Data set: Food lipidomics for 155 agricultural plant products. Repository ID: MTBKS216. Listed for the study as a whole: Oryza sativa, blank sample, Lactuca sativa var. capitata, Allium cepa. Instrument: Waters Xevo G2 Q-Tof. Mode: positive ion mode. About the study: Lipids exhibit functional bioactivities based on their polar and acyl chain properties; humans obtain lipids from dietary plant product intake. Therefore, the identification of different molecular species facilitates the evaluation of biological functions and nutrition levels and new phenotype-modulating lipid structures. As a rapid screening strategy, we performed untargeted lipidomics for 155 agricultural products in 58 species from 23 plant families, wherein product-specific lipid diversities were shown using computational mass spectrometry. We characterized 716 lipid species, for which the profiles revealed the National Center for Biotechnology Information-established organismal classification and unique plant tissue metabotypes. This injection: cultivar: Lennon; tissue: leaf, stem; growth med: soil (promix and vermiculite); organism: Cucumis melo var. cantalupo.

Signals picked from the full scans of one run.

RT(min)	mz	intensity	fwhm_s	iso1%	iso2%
8.88	167.038	3.5e2	4	-	-
8.89	1063.899	7.2e2	3	81	-
8.89	427.380	5.9e2	6	-	-
8.89	992.870	5.6e2	5	-	-
8.89	894.841	4.4e2	2	-	-
8.89	691.496	4.0e2	3	-	-
8.89	866.796	3.7e2	9	-	-
8.89	895.536	3.4e2	8	-	-
8.89	700.656	1.2e3	4	-	-
8.89	147.931	8.6e2	5	-	-
8.89	155.119	5.0e2	5	-	-
8.90	712.480	6.4e2	2	-	-
8.90	279.159	6.2e2	3	-	-
8.90	450.360	6.0e2	1	-	-
8.90	562.541	5.2e2	4	-	-
8.90	1216.370	4.8e2	3	-	-
8.90	792.779	4.3e2	2	-	-
8.91	838.778	1.0e3	5	-	-
8.91	795.713	7.8e2	2	-	-
8.91	905.845	6.9e2	4	-	-
8.91	881.624	6.6e2	4	-	-
8.91	780.537	4.3e2	5	-	-
8.91	788.721	4.2e2	4	-	-
8.91	207.162	3.8e2	2	-	-
8.91	707.673	3.6e2	4	-	-
8.91	563.543	3.5e2	2	-	-
8.91	881.740	9.9e2	4	-	-
8.91	1217.385	5.8e2	2	-	-
8.91	756.553	5.6e2	5	-	-
8.91	888.806	4.7e2	5	-	-
8.91	705.644	4.4e2	1	-	-
8.91	1004.854	4.2e2	5	-	-
8.92	893.538	1.2e3	8	-	-
8.92	832.791	1.1e3	3	75	-
8.92	710.465	5.7e2	4	-	-
8.92	879.604	4.5e2	3	-	-
8.92	946.861	4.5e2	3	-	-
8.92	795.700	4.0e2	5	-	-
8.92	167.034	3.6e2	9	-	-
8.92	691.511	3.5e2	3	-	-
8.92	191.181	3.3e2	5	-	-
8.93	839.782	8.1e2	2	-	-
8.93	171.151	6.1e2	9	-	-
8.93	177.166	5.6e2	6	-	-
8.93	881.759	5.5e2	9	-	-
8.93	203.180	5.0e2	3	-	-
8.94	905.814	7.0e2	8	-	-
8.94	761.702	6.4e2	4	-	-
8.94	207.157	4.1e2	6	-	-
8.94	392.278	3.3e2	7	-	-
8.95	395.363	1.4e3	5	28	-
8.95	917.828	1.4e3	10	-	-
8.95	712.684	1.2e3	5	-	-
8.95	746.677	9.3e2	6	-	-
8.95	712.497	6.4e2	7	-	-
8.95	114.091	5.6e2	7	-	-
8.95	890.819	4.4e2	8	-	-
8.95	810.746	4.0e2	6	-	-
8.95	732.671	3.9e2	7	-	-
8.95	428.378	3.8e2	7	-	-
8.95	156.138	3.7e2	12	-	-
8.95	219.214	3.3e2	6	-	-
8.97	190.958	1.3e3	11	-	-
8.97	710.475	6.1e2	5	-	-
8.97	906.836	5.8e2	7	-	-
8.97	759.678	4.4e2	6	-	-
8.97	713.555	3.8e2	5	-	-
8.97	871.601	3.6e2	6	-	-
8.97	947.857	3.5e2	8	-	-
8.98	944.863	1.3e3	5	-	-
8.98	919.870	6.6e2	5	-	-
8.98	279.232	6.2e2	5	-	-
8.98	217.193	4.2e2	8	-	-
8.98	205.193	3.5e2	6	-	-
9.00	810.795	9.7e2	9	-	-
9.00	1394.271	5.2e2	5	-	-
9.00	811.813	4.9e2	5	-	-
9.00	666.633	3.3e2	3	-	-
9.01	880.825	6.9e2	7	-	-
9.01	151.123	5.6e2	5	-	-
9.01	733.672	4.8e2	6	-	-
9.01	425.410	4.7e2	2	-	-
9.01	930.847	4.4e2	5	-	-
9.01	782.564	3.9e2	4	-	-
9.01	142.119	3.7e2	7	-	-
9.02	397.387	9.9e2	8	-	-
9.02	537.447	6.0e2	8	-	-
9.02	392.292	5.7e2	2	-	-
9.02	759.665	5.0e2	8	-	-
9.02	327.303	3.4e2	10	-	-
9.02	905.829	7.2e2	12	-	-
9.02	761.695	6.1e2	8	-	-
9.02	881.630	5.3e2	4	-	-
9.02	931.853	4.6e2	7	73	-
9.02	1018.907	3.6e2	6	-	-
9.03	838.785	1.5e3	6	69	-
9.03	945.853	1.1e3	7	-	-
9.03	706.636	8.5e2	2	-	-
9.03	811.770	7.2e2	2	-	-
9.03	203.184	5.6e2	6	-	-
9.03	155.120	4.2e2	7	-	-
9.03	271.239	3.4e2	8	-	-
9.03	842.789	3.3e2	3	-	-
9.03	880.810	6.1e2	2	-	-
9.03	710.459	5.4e2	1	-	-
9.03	833.805	5.2e2	2	-	-
9.03	746.673	5.0e2	2	-	-
9.03	689.498	4.8e2	5	-	-
9.03	979.851	4.2e2	3	-	-
9.03	1395.283	3.6e2	1	-	-
9.04	395.368	1.6e3	5	25	-
9.04	188.957	1.0e3	5	-	-
9.04	128.107	7.9e2	9	-	-
9.04	811.796	7.3e2	2	-	-
9.04	918.861	5.5e2	2	-	-
9.04	930.850	4.9e2	2	-	-
9.04	733.660	4.3e2	2	-	-
9.04	944.852	1.6e3	5	-	-
9.04	713.505	4.8e2	2	-	-
9.04	716.525	4.5e2	9	-	-
9.04	825.785	4.3e2	2	-	-
9.04	139.126	4.3e2	2	-	-
9.04	879.824	4.0e2	2	-	-
9.04	398.386	3.8e2	3	-	-
9.04	714.498	1.0e3	3	-	-
9.04	427.368	5.3e2	8	-	-
9.04	791.737	5.2e2	2	-	-
9.04	637.664	4.9e2	2	-	-
9.04	392.288	4.8e2	2	-	-
9.04	748.696	3.5e2	5	-	-
9.05	832.772	1.6e3	4	56	-
9.05	688.483	1.4e3	3	-	-
9.05	871.557	1.2e3	4	-	-
9.05	155.116	6.1e2	6	-	-
9.05	279.159	5.4e2	4	-	-
9.05	820.755	5.1e2	3	-	-
9.05	158.153	4.8e2	2	-	-
9.05	945.893	4.7e2	2	-	-
9.05	851.833	4.5e2	2	-	-
9.05	710.485	3.7e2	2	-	-
9.05	994.858	3.5e2	2	-	-
9.05	831.764	1.6e3	5	-	-
9.05	714.509	8.1e2	6	-	-
9.05	756.531	5.9e2	2	-	-
9.05	795.692	5.1e2	4	-	-
9.05	562.539	4.7e2	5	-	-
9.05	636.667	4.2e2	3	-	-
9.05	850.774	3.8e2	2	-	-
9.05	199.173	3.8e2	1	-	-
9.05	906.820	3.6e2	4	-	-
9.05	964.814	3.4e2	2	-	-
9.06	536.443	1.3e3	2	-	-
9.06	358.366	7.1e2	2	21	-
9.06	852.823	5.7e2	2	-	-
9.06	338.345	5.6e2	3	-	-
9.06	795.709	5.4e2	3	-	-
9.06	1347.259	4.5e2	2	-	-
9.06	993.865	4.1e2	2	-	-
9.06	207.160	3.3e2	2	-	-
9.07	864.800	1.1e3	8	65	-
9.07	782.579	3.5e2	4	-	-
9.07	671.468	3.3e2	7	-	-
9.07	894.547	1.1e3	3	-	-
9.07	690.503	8.9e2	4	-	-
9.07	719.671	7.9e2	2	-	-
9.07	682.644	6.5e2	3	-	-
9.07	792.548	4.0e2	2	-	-
9.07	758.586	3.2e2	4	-	-
9.08	791.753	1.2e3	3	-	-
9.08	838.798	7.7e2	2	-	-
9.08	811.784	6.4e2	2	-	-
9.08	708.672	4.9e2	2	-	-
9.08	715.501	3.8e2	3	-	-
9.08	931.868	3.6e2	3	-	-
9.08	839.778	6.1e2	2	-	-
9.08	978.858	5.4e2	2	-	-
9.08	129.104	5.1e2	6	-	-
9.08	285.259	4.9e2	4	-	-
9.08	879.610	3.6e2	2	-	-
9.08	790.738	1.6e3	5	-	-
9.08	748.685	7.8e2	4	-	-
9.08	842.780	4.4e2	3	-	-
9.08	1347.278	3.5e2	2	-	-
9.08	716.513	3.4e2	2	-	-
9.09	766.651	3.7e2	5	-	-
9.09	128.104	9.9e2	2	-	-
9.09	158.153	6.7e2	1	-	-
9.09	547.504	4.8e2	2	-	-
9.09	167.035	4.0e2	4	-	-
9.09	818.765	4.0e2	2	-	-
9.10	756.563	1.4e3	2	-	-
9.10	852.794	6.6e2	1	-	-
9.10	710.463	6.5e2	2	50	-
9.10	424.408	6.5e2	2	-	-
9.10	833.803	4.9e2	3	-	-
9.10	1022.884	1.4e3	5	67	-
9.10	688.493	1.2e3	7	-	-
9.10	810.778	6.5e2	1	-	-
9.10	713.482	4.6e2	4	-	-
9.11	832.781	9.9e2	2	-	-
